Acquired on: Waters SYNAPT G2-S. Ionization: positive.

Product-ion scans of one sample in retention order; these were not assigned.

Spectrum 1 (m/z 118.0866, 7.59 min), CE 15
118.085	100

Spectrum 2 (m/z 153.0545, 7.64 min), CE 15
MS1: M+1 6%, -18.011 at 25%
147.601	100

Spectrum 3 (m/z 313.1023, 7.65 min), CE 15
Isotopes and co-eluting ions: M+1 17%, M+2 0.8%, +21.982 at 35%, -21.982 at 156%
114.091	20
118.064	35
128.061	27
135.119	22
141.072	18
157.089	44
170.112	34
170.999	20
172.109	63
190.124	100
193.098	29
197.081	27
217.032	35
232.896	26
242.049	22
252.904	25
256.139	33
289.190	90

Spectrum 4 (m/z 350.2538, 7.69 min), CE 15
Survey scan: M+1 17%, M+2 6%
115.091	46
115.098	72
132.059	35
146.004	36
147.084	32
171.121	60
178.083	34
182.887	34
225.111	50
229.146	34
233.158	56
247.730	100
261.085	32
264.806	42
291.195	38
292.298	56
309.210	38
334.237	54

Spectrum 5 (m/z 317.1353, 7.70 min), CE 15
106.088	41
108.046	32
111.914	18
121.099	100
129.055	31
138.895	19
160.112	29
163.007	36
174.094	75
175.113	30
205.160	23
209.132	20
245.075	18
256.078	21
262.149	23
278.230	27

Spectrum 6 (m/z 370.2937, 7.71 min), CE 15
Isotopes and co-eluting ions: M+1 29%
114.970	75
125.095	26
149.135	72
158.018	60
159.114	53
184.102	53
209.855	56
224.067	46
230.941	84
248.991	35
261.705	28
267.171	44
285.693	100
292.058	39
306.365	49
323.127	60
329.070	32

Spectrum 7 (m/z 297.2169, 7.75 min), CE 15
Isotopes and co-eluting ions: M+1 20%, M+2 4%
100.075	40
115.055	89
121.102	51
126.128	72
133.102	34
140.143	49
140.965	77
150.101	85
156.141	38
169.064	42
184.131	45
184.138	60
189.161	83
201.154	100
207.859	83
215.894	55
269.220	85
271.144	40

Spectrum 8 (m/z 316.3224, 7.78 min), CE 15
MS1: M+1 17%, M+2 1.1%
119.071	55
148.993	88
152.064	100
154.966	75
155.083	62
165.091	85
173.131	73
176.104	65
190.121	58
197.132	65
205.123	67
219.976	45
245.072	58
256.172	45
271.966	75
276.065	48
289.191	98
316.327	67

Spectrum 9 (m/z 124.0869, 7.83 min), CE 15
123.095	78
124.086	100

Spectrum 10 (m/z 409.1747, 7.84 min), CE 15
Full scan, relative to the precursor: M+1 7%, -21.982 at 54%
152.031	56
185.891	100
191.854	46
195.100	49
236.109	87
301.140	59
313.178	67
324.291	95
343.129	64
354.304	46
396.228	69

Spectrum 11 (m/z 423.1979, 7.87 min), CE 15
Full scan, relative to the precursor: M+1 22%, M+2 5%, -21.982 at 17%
164.800	1
185.100	1
194.011	2
213.116	2
221.768	1
241.724	1
247.153	1
262.760	1
315.022	1
317.872	2
329.103	1
341.729	1
357.090	1
362.114	1
362.979	1
367.160	1
418.725	1
423.199	100

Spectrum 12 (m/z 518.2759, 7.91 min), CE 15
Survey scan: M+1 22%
103.852	40
122.976	48
128.957	50
162.939	60
181.057	52
219.955	43
246.859	73
293.905	48
297.789	45
314.168	67
318.195	48
320.985	45
322.863	48
337.788	40
348.833	100
397.186	48
401.165	80
453.211	43

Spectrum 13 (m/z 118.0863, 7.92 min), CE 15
115.054	100

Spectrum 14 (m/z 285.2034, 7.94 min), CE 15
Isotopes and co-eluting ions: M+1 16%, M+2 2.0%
130.943	10
141.939	10
147.920	12
152.891	11
156.845	12
162.930	16
164.921	12
172.221	12
174.806	13
185.873	10
186.100	11
192.026	12
197.068	11
223.056	10
230.046	20
246.195	12
259.167	10
285.204	100

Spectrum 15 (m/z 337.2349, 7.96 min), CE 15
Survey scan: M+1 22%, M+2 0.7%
126.052	14
142.909	13
144.101	22
155.144	58
175.982	22
184.889	18
196.081	25
200.860	15
201.071	24
225.018	13
240.088	35
256.923	39
272.943	25
332.714	19
337.238	100

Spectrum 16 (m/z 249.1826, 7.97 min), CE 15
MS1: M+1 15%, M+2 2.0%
104.105	76
127.009	55
162.054	100
165.074	45
178.079	43
189.075	50
204.110	43
216.090	36
235.133	74

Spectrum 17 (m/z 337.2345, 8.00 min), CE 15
140.113	57
168.812	43
170.026	56
181.107	41
181.814	44
197.244	43
199.225	45
202.185	44
232.219	56
261.999	43
263.993	45
273.314	48
289.023	100
294.697	52
296.926	43
314.879	48
330.317	51
337.236	51

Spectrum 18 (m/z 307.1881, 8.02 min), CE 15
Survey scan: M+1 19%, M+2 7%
115.060	39
118.973	34
120.055	55
134.975	61
135.984	39
152.919	34
158.068	50
158.092	55
166.086	43
180.088	66
204.067	45
213.054	43
224.072	45
250.135	100
292.148	55

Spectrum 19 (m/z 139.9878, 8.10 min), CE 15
100.912	57
116.767	50
126.294	100
130.431	93

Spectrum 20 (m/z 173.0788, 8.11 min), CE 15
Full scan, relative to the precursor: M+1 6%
132.056	100

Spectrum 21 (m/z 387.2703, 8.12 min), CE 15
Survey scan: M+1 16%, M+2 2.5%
148.989	17
149.022	100
185.101	16
185.889	23
206.826	17
218.193	23
226.252	31
237.819	15
263.080	32
274.872	14
277.169	17
302.828	14
312.096	17
333.170	17
367.716	18
387.266	42

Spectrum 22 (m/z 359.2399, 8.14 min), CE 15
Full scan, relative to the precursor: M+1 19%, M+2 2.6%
182.933	1
222.035	1
238.273	1
243.815	2
246.985	1
282.874	1
283.880	1
284.925	1
288.947	1
295.080	1
312.103	1
313.144	1
326.668	1
327.237	1
329.022	1
332.739	1
343.073	1
359.240	100

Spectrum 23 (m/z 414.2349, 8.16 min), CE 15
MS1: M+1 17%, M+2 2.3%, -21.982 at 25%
118.970	35
165.069	30
168.898	35
203.180	35
217.081	33
222.906	38
225.124	100
247.244	41
267.147	46
268.203	30
279.829	43
282.872	32
288.696	41
357.837	40
370.117	30
373.062	86
383.232	35
384.164	38

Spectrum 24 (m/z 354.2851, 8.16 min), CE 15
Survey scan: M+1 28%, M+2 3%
103.075	100
116.063	61
123.044	21
145.102	29
159.115	45
164.875	30
181.102	23
230.799	48
266.145	29
268.302	30
284.266	29
292.852	94
298.076	32
298.160	52
303.077	39
321.194	65
338.200	33
339.215	70

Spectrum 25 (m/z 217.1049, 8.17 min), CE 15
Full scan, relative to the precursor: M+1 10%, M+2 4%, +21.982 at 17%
119.081	67
119.144	53
136.087	78
142.051	64
143.067	100
150.039	42
161.106	44
181.935	77
204.082	67

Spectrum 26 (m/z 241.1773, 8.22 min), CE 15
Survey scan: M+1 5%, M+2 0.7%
101.973	83
114.945	60
133.106	92
158.099	48
172.084	100

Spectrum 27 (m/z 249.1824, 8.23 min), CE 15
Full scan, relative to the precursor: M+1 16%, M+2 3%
105.016	37
116.981	67
132.903	31
152.140	31
178.078	39
189.160	100
206.076	80
207.087	37

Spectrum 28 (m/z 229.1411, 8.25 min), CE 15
121.080	86
128.061	55
161.106	72
169.933	39
198.129	47
201.115	42
204.138	56
217.101	64
229.141	100

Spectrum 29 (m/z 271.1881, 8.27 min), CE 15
110.849	66
123.849	60
128.936	58
137.175	63
144.986	52
158.094	57
159.105	46
162.941	54
167.941	74
188.007	89
197.976	62
204.991	100
206.075	46
230.011	45
250.982	48
254.305	51
256.299	54
257.151	54

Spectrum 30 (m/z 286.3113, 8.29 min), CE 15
130.000	27
143.001	37
143.881	41
155.083	24
170.089	25
178.942	30
201.980	25
243.151	32
258.126	21
267.037	35
271.091	27
271.311	100
279.204	30
286.314	79

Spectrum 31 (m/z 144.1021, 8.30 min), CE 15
144.101	100

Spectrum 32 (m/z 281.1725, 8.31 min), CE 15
105.016	47
106.067	67
132.081	47
134.098	100
135.101	53
195.081	33
195.193	27
201.117	27
202.049	29
226.083	41
254.097	39

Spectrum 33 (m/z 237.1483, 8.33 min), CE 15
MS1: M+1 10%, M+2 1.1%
108.080	45
109.065	47
115.119	41
121.000	44
131.953	41
137.088	64
168.024	52
185.132	38
191.052	62
195.140	77
196.140	37
198.806	37
212.030	73
216.053	38
219.148	49
233.213	45
235.230	43
237.151	100

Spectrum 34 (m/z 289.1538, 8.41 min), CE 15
122.061	56
160.140	56
184.162	75
193.956	58
210.788	73
215.983	53
221.097	58
222.055	58
231.009	65
231.733	51
235.160	100
241.992	49
246.858	51
246.956	89
250.854	49
263.190	51
275.277	75
277.931	58

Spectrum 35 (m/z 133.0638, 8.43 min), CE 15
101.490	81
109.671	100

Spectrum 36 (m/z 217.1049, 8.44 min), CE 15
100.878	38
105.070	53
107.073	36
116.064	51
132.082	84
136.989	74
143.067	45
143.071	100
147.115	59
165.127	36
175.056	59
175.074	43
175.110	53
176.076	36
178.131	61

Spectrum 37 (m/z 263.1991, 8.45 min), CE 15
104.051	100
128.063	28
158.984	24
170.103	39
179.955	25
186.001	29
190.138	100
196.088	32
205.086	28
206.083	42
208.761	36
215.089	36
240.153	32

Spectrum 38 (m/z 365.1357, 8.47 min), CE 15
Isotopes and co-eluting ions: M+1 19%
147.863	15
161.101	14
167.196	27
168.805	14
184.887	16
188.046	14
196.076	15
201.789	16
258.233	23
296.762	16
310.070	13
331.673	24
342.968	16
345.693	14
345.954	14
360.040	17
361.191	14
365.135	100

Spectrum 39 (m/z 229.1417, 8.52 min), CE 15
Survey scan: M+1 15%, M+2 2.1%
124.085	50
147.077	34
158.081	77
159.079	30
169.078	55
170.097	34
184.079	28
187.101	38
197.093	28
211.077	87
229.139	100

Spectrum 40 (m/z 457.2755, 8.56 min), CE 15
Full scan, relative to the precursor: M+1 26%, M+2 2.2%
126.046	27
157.977	36
209.174	42
236.136	38
240.752	27
242.945	29
245.132	31
258.822	29
266.286	26
285.179	30
285.698	30
286.833	31
311.677	29
335.150	44
356.061	34
403.248	40
416.920	67
457.277	100

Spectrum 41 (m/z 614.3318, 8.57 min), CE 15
158.961	56
186.892	65
197.192	52
216.836	84
243.122	56
314.854	63
346.242	82
400.743	76
426.809	54
460.750	65
478.696	69
511.616	71
525.547	61
527.779	54
538.706	78
585.935	82
590.244	56
614.340	100

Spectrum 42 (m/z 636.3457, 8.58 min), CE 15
164.982	69
243.092	38
292.230	50
294.794	60
312.873	44
315.193	50
326.966	75
343.315	75
409.012	37
419.202	65
430.909	58
444.763	42
451.225	56
501.040	65
551.800	62
615.426	46
616.002	44
632.284	100

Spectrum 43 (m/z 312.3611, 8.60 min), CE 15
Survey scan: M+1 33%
102.014	17
106.976	12
117.143	12
133.080	11
168.982	15
169.135	14
181.151	18
184.891	11
241.126	11
243.957	13
255.122	11
259.892	23
272.723	14
273.078	13
281.059	12
292.098	12
295.971	12
312.362	100

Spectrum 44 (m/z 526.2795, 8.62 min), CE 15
245.841	74
258.133	64
283.261	88
362.909	94
366.849	48
375.200	96
380.279	56
380.719	52
404.492	74
424.322	66
424.771	48
469.274	100
471.427	48
481.553	72
483.437	48
485.428	64
487.265	50
508.807	50

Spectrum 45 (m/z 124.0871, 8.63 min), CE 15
117.243	62
124.088	100

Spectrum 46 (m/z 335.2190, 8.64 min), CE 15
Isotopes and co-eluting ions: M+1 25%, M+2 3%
172.090	52
176.012	31
178.992	28
192.102	44
213.112	83
278.186	26
282.878	28
335.214	100

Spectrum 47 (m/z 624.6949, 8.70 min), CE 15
111.040	7
252.065	6
384.787	5
391.798	5
437.214	6
501.792	5
507.281	5
523.015	8
551.318	6
552.135	12
569.525	8
580.672	8
580.996	8
581.336	7
595.677	10
613.568	8
617.823	7
624.694	100

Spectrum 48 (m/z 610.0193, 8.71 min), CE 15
200.861	11
271.159	12
286.993	7
299.182	7
323.123	10
349.256	7
351.148	9
355.155	7
463.252	11
467.535	8
482.983	8
497.911	8
508.801	7
564.661	12
565.995	28
576.291	8
587.031	13
610.017	100

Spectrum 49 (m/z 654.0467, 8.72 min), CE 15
184.889	54
244.894	65
307.835	74
329.200	44
340.164	44
386.779	56
404.739	56
405.861	56
446.774	70
447.036	44
480.688	47
492.736	58
503.310	100
529.281	47
551.298	72
565.548	51
571.710	47
597.472	91

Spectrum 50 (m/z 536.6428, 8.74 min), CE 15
102.912	4
105.033	3
168.074	3
225.088	3
271.151	5
280.821	3
303.183	4
314.867	3
317.332	3
360.730	3
379.153	3
443.686	3
444.768	3
462.807	4
482.799	4
506.388	3
507.131	3
536.643	100

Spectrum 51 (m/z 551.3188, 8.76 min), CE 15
115.093	4
120.138	5
120.977	4
179.068	5
198.965	6
257.151	5
315.170	5
396.815	5
397.212	8
405.055	5
437.240	4
439.211	4
442.226	5
471.242	9
475.765	7
476.388	4
509.232	5
551.320	100

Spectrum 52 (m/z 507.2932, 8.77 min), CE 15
133.010	6
137.008	7
215.089	5
227.119	6
268.879	6
286.930	5
310.747	5
347.113	5
352.129	8
383.196	6
401.321	6
429.179	5
441.257	7
460.914	12
463.254	9
467.407	5
473.842	6
507.291	100

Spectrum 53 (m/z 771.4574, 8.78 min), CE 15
226.955	3
344.799	3
360.203	3
366.994	3
493.392	5
496.319	2
552.740	2
658.141	3
661.892	3
680.372	2
701.102	2
703.489	4
705.415	6
706.422	7
728.447	3
736.428	3
744.503	3
771.459	100

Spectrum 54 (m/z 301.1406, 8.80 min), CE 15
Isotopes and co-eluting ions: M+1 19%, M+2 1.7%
123.837	48
127.119	45
130.858	48
139.066	46
142.828	48
145.023	54
150.023	54
150.145	58
165.942	55
170.071	100
188.136	45
223.234	94
250.066	46
251.271	43
274.697	85
286.281	45
296.079	54
301.144	48

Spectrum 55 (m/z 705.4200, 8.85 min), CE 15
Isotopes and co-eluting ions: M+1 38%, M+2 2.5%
184.889	13
368.201	11
387.009	8
397.833	6
429.296	9
430.092	7
444.784	6
478.363	14
529.289	6
529.787	8
548.801	8
555.431	6
574.461	12
589.815	6
595.856	8
662.375	9
705.416	100
705.430	48

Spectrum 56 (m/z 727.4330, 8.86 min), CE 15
184.081	6
184.889	8
264.926	6
320.864	12
325.816	8
413.832	7
414.659	7
462.771	7
486.662	8
512.967	8
545.986	7
590.209	7
666.759	13
682.221	6
685.427	8
685.441	10
703.231	9
727.430	100

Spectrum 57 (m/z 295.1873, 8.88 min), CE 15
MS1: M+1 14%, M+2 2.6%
104.877	65
120.017	60
124.971	56
129.017	56
146.819	72
151.804	60
158.899	100
161.877	72
194.055	75
201.197	61
201.968	84
217.153	75
220.225	56
234.208	63
259.290	81
270.769	61
270.983	75
279.699	86

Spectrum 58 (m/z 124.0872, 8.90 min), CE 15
124.088	100

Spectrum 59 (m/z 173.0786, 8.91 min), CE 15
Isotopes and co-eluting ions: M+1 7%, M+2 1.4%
118.066	84
145.065	51
156.081	44
158.097	100
159.067	40
160.087	67
166.954	35

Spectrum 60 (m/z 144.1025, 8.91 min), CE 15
128.052	74
144.104	100

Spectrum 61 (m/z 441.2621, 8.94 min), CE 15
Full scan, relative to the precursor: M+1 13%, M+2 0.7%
155.942	34
191.901	45
226.740	43
257.159	45
296.828	38
305.900	34
307.090	39
340.669	32
343.721	35
364.724	34
385.074	62
393.128	38
404.088	32
411.759	35
425.168	49
426.754	34
430.129	42
441.261	100

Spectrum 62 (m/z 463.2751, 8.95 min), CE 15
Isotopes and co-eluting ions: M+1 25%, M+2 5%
122.925	32
141.053	52
143.184	79
186.891	42
186.916	100
200.859	34
202.872	34
227.200	42
238.045	44
300.893	45
344.812	35
345.143	44
386.302	55
398.196	44
415.842	45
418.733	44
422.949	50
455.447	68

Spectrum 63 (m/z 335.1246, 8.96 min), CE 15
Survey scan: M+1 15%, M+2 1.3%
129.023	42
144.927	45
145.875	61
153.051	70
169.073	54
197.815	79
200.101	45
213.009	61
243.125	100
335.125	88

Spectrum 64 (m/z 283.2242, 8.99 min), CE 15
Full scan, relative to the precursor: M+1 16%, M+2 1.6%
106.063	49
106.067	41
107.084	43
116.058	41
119.072	33
133.050	82
134.101	48
139.012	63
184.109	30
202.856	33
210.105	59
253.147	100

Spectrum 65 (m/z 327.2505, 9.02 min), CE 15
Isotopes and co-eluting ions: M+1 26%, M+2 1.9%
121.090	20
128.170	23
170.116	23
171.191	18
182.826	18
187.119	24
188.142	19
192.982	24
200.860	19
214.173	19
242.822	19
248.225	28
254.166	21
281.315	21
293.699	33
309.185	20
315.207	19
327.246	100

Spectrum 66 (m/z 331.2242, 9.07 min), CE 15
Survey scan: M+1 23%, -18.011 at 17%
100.896	66
105.966	61
110.087	89
127.114	93
136.867	62
145.965	79
147.929	72
166.865	61
171.113	75
197.165	77
208.196	67
242.190	61
298.087	87
299.819	67
312.900	67
315.691	89
323.944	100
331.223	81

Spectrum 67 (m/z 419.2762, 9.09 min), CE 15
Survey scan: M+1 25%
105.070	8
134.017	9
184.886	18
184.977	8
199.089	12
209.109	13
216.836	11
225.058	13
291.804	17
299.213	11
302.979	11
322.365	8
337.184	14
350.880	9
363.137	16
393.052	14
419.272	100
419.281	63

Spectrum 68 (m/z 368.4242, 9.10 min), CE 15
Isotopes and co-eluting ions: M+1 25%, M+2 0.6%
166.073	5
182.157	2
184.871	3
184.886	3
282.277	6
282.876	3
309.092	4
325.709	4
326.827	3
328.086	5
331.235	3
368.424	100

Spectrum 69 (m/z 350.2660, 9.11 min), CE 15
115.095	65
117.072	33
151.043	43
172.086	35
173.078	35
184.890	63
185.889	47
219.093	100
231.125	42
235.148	70
254.165	79
259.812	79
265.852	65
280.140	44
291.175	77
306.124	40
311.126	81
311.863	77

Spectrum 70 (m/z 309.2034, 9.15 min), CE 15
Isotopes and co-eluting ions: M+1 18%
116.057	32
150.993	18
184.890	100
195.116	33
196.060	31
215.006	23
230.891	16
242.016	28
248.096	18
309.204	29

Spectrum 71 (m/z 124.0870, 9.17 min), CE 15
123.055	100
124.089	100

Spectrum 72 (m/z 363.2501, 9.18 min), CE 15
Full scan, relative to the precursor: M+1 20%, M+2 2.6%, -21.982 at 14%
112.957	60
121.063	55
149.106	40
159.050	74
162.023	83
170.028	52
182.817	100
202.888	50
253.098	47
278.047	50
306.244	50

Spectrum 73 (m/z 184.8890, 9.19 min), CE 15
115.055	93
118.066	74
122.010	74
127.056	100
128.061	45
169.075	45

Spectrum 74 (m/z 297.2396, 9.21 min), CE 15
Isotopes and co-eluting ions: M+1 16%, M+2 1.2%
105.122	27
106.909	24
107.899	34
114.116	24
135.863	38
151.824	29
154.849	39
158.071	32
170.793	38
173.984	22
174.863	23
195.094	22
215.893	32
226.216	24
246.125	27
268.270	24
291.039	38
297.241	100
